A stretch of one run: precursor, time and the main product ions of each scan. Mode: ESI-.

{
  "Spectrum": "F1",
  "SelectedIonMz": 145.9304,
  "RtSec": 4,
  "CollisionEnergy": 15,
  "mass_to_charge": [72.423],
  "height": [999]
}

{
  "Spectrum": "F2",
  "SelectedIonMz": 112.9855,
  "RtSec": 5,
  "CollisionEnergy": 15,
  "mass_to_charge": [53.664],
  "height": [999]
}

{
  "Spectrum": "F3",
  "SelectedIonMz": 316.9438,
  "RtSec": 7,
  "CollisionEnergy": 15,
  "mass_to_charge": [228.889,227.884,112.985,136.922,272.815,228.897,208.866,272.883,271.791,227.877],
  "height": [999,952,375,337,269,244,202,202,202,184]
}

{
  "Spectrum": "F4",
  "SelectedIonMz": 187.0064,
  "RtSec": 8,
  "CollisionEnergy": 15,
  "mass_to_charge": [107.052,187.003],
  "height": [999,789]
}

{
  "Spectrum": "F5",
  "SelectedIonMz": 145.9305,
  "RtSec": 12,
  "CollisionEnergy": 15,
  "mass_to_charge": [55.539,101.612],
  "height": [999,731]
}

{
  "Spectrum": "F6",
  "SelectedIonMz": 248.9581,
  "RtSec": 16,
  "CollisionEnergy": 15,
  "mass_to_charge": [113.113,218.866,112.983,158.936],
  "height": [999,649,560,442]
}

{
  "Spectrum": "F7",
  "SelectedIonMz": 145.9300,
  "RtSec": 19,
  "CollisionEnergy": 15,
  "mass_to_charge": [89.411],
  "height": [999]
}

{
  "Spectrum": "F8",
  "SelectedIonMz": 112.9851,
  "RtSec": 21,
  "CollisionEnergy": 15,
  "mass_to_charge": [99.924],
  "height": [999]
}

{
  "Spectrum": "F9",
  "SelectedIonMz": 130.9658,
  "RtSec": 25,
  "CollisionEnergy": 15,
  "mass_to_charge": [92.455],
  "height": [999]
}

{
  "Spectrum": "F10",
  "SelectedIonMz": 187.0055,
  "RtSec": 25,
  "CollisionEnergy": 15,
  "mass_to_charge": [107.053],
  "height": [999]
}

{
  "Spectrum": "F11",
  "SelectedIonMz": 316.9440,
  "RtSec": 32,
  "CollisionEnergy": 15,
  "mass_to_charge": [208.866,209.874,227.878,249.149,99.924,180.910,116.928,263.813,208.048,112.984],
  "height": [999,770,738,708,666,666,458,458,416,395]
}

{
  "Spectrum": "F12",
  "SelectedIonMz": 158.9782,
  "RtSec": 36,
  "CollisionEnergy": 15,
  "mass_to_charge": [114.988,130.987,96.964,116.988],
  "height": [999,258,183,175]
}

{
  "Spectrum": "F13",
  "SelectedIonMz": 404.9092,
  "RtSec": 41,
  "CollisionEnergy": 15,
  "mass_to_charge": [234.866,154.897,176.908,92.928,294.829,294.819,278.847,94.924,137.033,214.874],
  "height": [999,435,423,400,395,293,291,270,243,243]
}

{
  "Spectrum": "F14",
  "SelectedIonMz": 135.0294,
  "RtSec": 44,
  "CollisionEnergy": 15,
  "mass_to_charge": [75.009],
  "height": [999]
}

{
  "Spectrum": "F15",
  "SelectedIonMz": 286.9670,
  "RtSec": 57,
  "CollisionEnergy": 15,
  "mass_to_charge": [167.020,124.015,113.979,155.951,79.958,167.880,270.822,113.941,159.181,145.963],
  "height": [999,375,79,69,48,44,44,36,34,32]
}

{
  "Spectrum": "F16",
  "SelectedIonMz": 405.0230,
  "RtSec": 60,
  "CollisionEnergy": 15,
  "mass_to_charge": [111.009,191.019,87.009,173.007,167.021,85.031,192.021,112.012,134.961,198.983],
  "height": [999,648,177,72,70,67,65,47,39,38]
}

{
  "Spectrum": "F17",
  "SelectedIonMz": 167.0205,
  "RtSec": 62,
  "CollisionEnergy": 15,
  "mass_to_charge": [167.018,124.015,125.019,109.017,69.009,96.023,88.933,151.890,97.004],
  "height": [999,511,454,318,307,192,170,170,159]
}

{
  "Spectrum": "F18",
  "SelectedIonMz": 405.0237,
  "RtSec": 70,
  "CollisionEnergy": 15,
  "mass_to_charge": [111.010,117.023,162.057,154.063,191.022,120.006,193.062,95.017,255.044,225.087],
  "height": [999,859,760,732,732,619,520,507,507,493]
}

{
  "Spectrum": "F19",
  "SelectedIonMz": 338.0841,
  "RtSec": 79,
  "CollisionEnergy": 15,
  "mass_to_charge": [162.055,147.034,282.002,139.049,78.960,261.063,127.006,218.994,121.030,95.016],
  "height": [999,220,137,128,122,107,105,98,96,90]
}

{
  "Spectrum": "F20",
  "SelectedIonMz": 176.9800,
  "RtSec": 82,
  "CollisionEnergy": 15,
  "mass_to_charge": [133.995,138.029,134.997,89.002,112.051,132.992],
  "height": [999,562,458,371,312,312]
}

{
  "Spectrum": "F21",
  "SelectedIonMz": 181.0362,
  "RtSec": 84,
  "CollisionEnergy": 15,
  "mass_to_charge": [181.034,138.058,108.046,110.042,166.012,52.007,138.028,92.049,138.062,110.048],
  "height": [999,638,303,301,254,251,240,211,192,174]
}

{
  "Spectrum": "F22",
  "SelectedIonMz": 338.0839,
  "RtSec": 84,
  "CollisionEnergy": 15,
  "mass_to_charge": [162.056,163.059,218.996,165.040,147.032,155.989,124.016,338.087,145.949,190.990],
  "height": [999,363,265,245,199,144,141,133,107,101]
}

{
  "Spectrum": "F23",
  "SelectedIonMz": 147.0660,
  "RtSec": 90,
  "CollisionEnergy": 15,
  "mass_to_charge": [84.467],
  "height": [999]
}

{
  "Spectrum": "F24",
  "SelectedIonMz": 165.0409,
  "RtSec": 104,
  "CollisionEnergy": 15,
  "mass_to_charge": [165.040,150.017,122.034,108.021,108.018,109.023,79.018,133.018,94.041,65.998],
  "height": [999,354,289,217,157,143,105,69,58,53]
}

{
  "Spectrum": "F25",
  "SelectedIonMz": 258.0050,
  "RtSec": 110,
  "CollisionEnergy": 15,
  "mass_to_charge": [178.051,134.060,258.005,163.026,135.068,150.055,160.040,162.016,217.125,140.032],
  "height": [999,394,215,175,143,140,105,97,91,86]
}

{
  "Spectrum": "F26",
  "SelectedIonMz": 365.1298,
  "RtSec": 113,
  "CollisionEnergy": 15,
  "mass_to_charge": [160.039,109.029,188.984,306.030,162.020,116.052,245.091,113.025,285.058,170.059],
  "height": [999,227,164,151,136,123,118,106,100,83]
}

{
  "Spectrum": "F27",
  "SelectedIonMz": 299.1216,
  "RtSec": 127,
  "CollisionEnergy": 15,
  "mass_to_charge": [176.071,119.050,148.077,208.036,223.059,193.013,149.024,164.047,121.029,163.040],
  "height": [999,803,662,608,535,420,418,353,332,266]
}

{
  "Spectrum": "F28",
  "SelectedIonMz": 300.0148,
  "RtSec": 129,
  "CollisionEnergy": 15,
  "mass_to_charge": [176.071,119.050,148.077,223.060,208.037,193.014,125.024,300.016,177.076,220.060],
  "height": [999,502,423,217,166,154,141,138,135,133]
}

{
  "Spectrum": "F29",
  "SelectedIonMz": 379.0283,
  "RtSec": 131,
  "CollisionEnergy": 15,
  "mass_to_charge": [123.045,203.000,205.050,299.075,181.050,124.047,339.075,254.979,187.038,113.024],
  "height": [999,850,380,215,124,123,106,99,94,91]
}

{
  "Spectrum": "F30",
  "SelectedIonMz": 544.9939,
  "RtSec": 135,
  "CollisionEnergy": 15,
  "mass_to_charge": [172.991,93.035,173.994,174.987,174.997,134.038,337.186,335.179,336.188,94.039],
  "height": [999,211,203,81,39,38,37,37,30,26]
}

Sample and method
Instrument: Waters SYNAPT G2-S
